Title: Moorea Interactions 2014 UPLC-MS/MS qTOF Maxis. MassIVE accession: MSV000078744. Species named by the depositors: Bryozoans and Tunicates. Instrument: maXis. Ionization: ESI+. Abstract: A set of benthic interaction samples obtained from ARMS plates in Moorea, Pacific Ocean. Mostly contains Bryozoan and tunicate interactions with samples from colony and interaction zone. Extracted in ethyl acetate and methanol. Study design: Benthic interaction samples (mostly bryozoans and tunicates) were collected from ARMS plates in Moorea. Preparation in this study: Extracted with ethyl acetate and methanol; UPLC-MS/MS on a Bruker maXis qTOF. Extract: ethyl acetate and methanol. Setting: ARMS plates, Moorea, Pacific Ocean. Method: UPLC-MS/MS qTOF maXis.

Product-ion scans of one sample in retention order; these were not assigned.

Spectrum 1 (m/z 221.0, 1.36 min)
mz|RA
80.5|5
116.7|44
116.9|52
117.1|17
117.4|17
121.0|29
133.9|51
134.9|100
142.9|52
152.9|39
168.9|38
174.9|38
180.8|51

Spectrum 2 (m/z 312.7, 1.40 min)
mz|RA
79.5|47
129.6|48
137.8|51
148.9|51
150.7|53
154.8|46
193.8|68
228.8|52
246.7|47
247.7|53
253.8|60
269.7|48
276.7|100
277.7|53
279.7|46
294.7|69
295.0|47
296.7|48

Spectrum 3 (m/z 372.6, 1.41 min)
mz|RA
120.2|28
137.0|27
167.5|20
242.8|25
244.9|23
251.3|27
255.7|25
258.9|22
278.7|30
290.7|26
299.6|28
306.8|26
318.6|57
322.7|26
338.6|24
346.6|21
354.6|100
372.6|29

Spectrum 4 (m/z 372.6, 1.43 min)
mz|RA
62.7|45
100.0|43
124.4|41
126.5|34
136.0|55
186.0|58
203.9|46
227.3|59
234.7|38
242.7|43
257.8|50
268.2|49
312.7|37
318.7|55
333.1|44
338.7|36
350.6|40
354.6|100

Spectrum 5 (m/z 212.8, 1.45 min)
mz|RA
88.9|33
97.9|28
98.9|33
105.9|30
106.9|33
111.9|38
115.9|73
124.9|35
125.4|33
126.4|42
133.9|100
138.7|35
140.9|29
150.9|28
154.9|41
173.8|32
184.9|33
194.8|32

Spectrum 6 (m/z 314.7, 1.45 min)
mz|RA
134.9|34
180.8|44
186.8|38
205.0|45
213.9|40
215.8|47
232.7|48
241.7|35
242.4|37
255.7|35
256.7|36
258.7|47
263.7|35
272.2|39
273.7|37
276.7|100
286.7|44
312.7|38

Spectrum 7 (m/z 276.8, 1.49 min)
mz|RA
81.6|31
116.9|31
134.9|65
135.9|30
152.9|37
158.8|38
170.9|31
180.8|48
183.8|28
190.8|29
201.8|48
212.8|30
213.8|31
216.8|77
234.8|100
236.7|32
236.8|31
259.8|36

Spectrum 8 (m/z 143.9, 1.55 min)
mz|RA
88.9|27
89.9|30
99.0|26
103.9|22
104.0|21
106.9|29
115.9|31
116.0|13
116.4|33
117.2|12
118.9|28
125.4|26
133.9|100
134.9|23
134.9|24
135.8|19
143.9|27
144.1|8

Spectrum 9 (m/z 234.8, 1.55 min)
mz|RA
98.7|42
134.9|43
154.9|33
155.3|44
169.9|49
173.8|32
179.8|26
182.8|32
186.5|42
196.8|41
196.9|42
198.8|34
200.8|65
204.8|23
209.8|44
216.8|27
218.8|44
234.8|100

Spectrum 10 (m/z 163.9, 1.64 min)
mz|RA
90.9|43
98.9|31
104.9|32
116.9|100
120.0|29
120.9|30
124.9|44
127.4|34
132.9|33
133.9|81
134.4|35
135.9|34
138.9|39
139.9|42
142.9|29
150.9|35
157.4|50
158.9|33

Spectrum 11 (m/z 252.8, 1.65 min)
mz|RA
123.7|23
127.7|21
130.0|23
138.9|21
139.9|24
155.0|29
165.3|26
174.9|22
198.8|56
199.8|30
200.8|24
216.8|31
234.8|41
235.8|46
236.8|45
239.8|30
240.8|25
252.8|100

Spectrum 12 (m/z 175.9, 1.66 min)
mz|RA
46.9|27
68.0|28
69.3|29
76.6|30
80.3|28
93.9|27
99.0|25
106.9|29
107.4|30
118.9|28
120.9|30
138.9|95
139.9|27
148.9|28
156.9|100
157.9|31
158.9|27
166.8|27
